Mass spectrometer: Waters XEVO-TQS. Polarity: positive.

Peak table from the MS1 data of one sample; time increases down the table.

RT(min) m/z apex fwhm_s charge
5.28 782.583 2.0e7 20 -
5.28 806.334 1.9e7 22 -
5.28 760.369 1.9e7 24 -
5.28 782.007 1.8e7 22 -
5.28 765.106 1.8e7 27 -
5.28 806.526 1.8e7 22 -
5.28 782.071 1.8e7 24 -
5.28 806.206 1.8e7 20 -
5.28 806.398 1.7e7 20 -
5.28 806.142 1.7e7 27 -
5.28 806.590 1.6e7 22 -
5.28 764.722 1.6e7 31 -
5.28 763.954 1.5e7 33 -
5.28 764.018 1.5e7 37 -
5.28 806.846 1.5e7 22 -
5.28 784.376 1.5e7 29 -
5.28 783.096 1.5e7 20 -
5.28 783.288 1.5e7 22 -
5.28 806.078 1.5e7 24 -
5.28 782.904 1.4e7 27 -
5.28 783.544 1.4e7 18 -
5.28 627.913 1.4e7 29 -
5.28 806.014 1.4e7 31 -
5.28 764.914 1.4e7 31 -
5.28 782.840 1.4e7 24 -
5.28 783.480 1.4e7 22 -
5.28 783.032 1.4e7 24 -
5.28 765.170 1.3e7 35 -
5.28 784.440 1.3e7 22 -
5.28 807.103 1.3e7 22 -
5.28 765.619 1.3e7 27 -
5.28 765.235 1.3e7 33 -
5.28 807.230 1.3e7 29 -
5.28 784.632 1.3e7 22 -
5.28 806.974 1.3e7 20 -
5.28 807.487 1.2e7 29 -
5.28 784.120 1.2e7 18 -
5.28 784.312 1.2e7 20 -
5.28 784.184 1.2e7 27 -
5.28 784.568 1.2e7 31 -
5.28 783.416 1.2e7 22 -
5.28 806.910 1.2e7 31 -
5.28 783.864 1.2e7 14 -
5.28 765.427 1.1e7 29 -
5.28 808.255 1.1e7 24 -
5.28 807.038 1.1e7 24 -
5.28 765.491 1.1e7 33 -
5.28 764.978 1.1e7 31 -
5.28 784.696 1.1e7 22 -
5.28 807.999 1.1e7 18 -
5.28 783.608 1.1e7 18 -
5.28 781.303 1.1e7 20 -
5.28 786.169 1.1e7 20 -
5.28 781.815 1.0e7 20 -
5.28 807.166 1.0e7 24 -
5.28 765.875 1.0e7 20 -
5.28 808.511 1.0e7 27 -
5.28 784.952 1.0e7 12 -
5.28 807.423 1.0e7 18 -
5.28 805.950 1.0e7 24 -
5.28 766.259 9.9e6 27 -
5.28 808.383 9.7e6 24 -
5.28 808.639 9.6e6 14 -
5.28 786.104 9.4e6 14 -
5.28 766.579 9.4e6 16 -
5.28 766.195 9.4e6 33 -
5.28 808.703 9.3e6 14 -
5.28 766.387 9.2e6 33 -
5.28 785.977 9.0e6 20 -
5.28 765.747 9.0e6 24 -
5.28 807.679 9.0e6 12 -
5.28 783.736 8.8e6 22 -
5.28 783.800 8.8e6 10 -
5.28 785.016 8.7e6 12 -
5.28 785.144 8.4e6 16 -
5.28 740.331 8.1e6 24 -
5.28 740.395 8.0e6 12 -
5.28 807.935 7.8e6 22 -
5.28 807.615 7.8e6 12 -
5.28 766.515 7.6e6 27 -
5.28 809.151 7.5e6 10 -
5.28 785.336 7.5e6 14 -
5.28 785.464 7.1e6 14 -
5.28 812.160 6.8e6 22 -
5.28 784.888 6.6e6 18 -
5.28 324.887 6.4e6 37 -
5.32 783.992 1.1e7 29 -
5.32 836.551 9.8e6 55 -
5.32 278.465 9.3e6 114 -
5.32 766.003 8.5e6 20 -
5.32 836.103 8.1e6 27 -
5.32 785.208 7.9e6 10 -
5.32 740.267 7.7e6 16 -
5.32 836.167 6.7e6 10 -
5.32 740.075 6.4e6 20 -
5.32 790.202 5.9e6 12 -
5.35 786.297 9.1e6 27 -
5.35 766.067 8.8e6 22 -
5.35 740.459 8.3e6 12 -
5.35 836.359 7.7e6 61 -
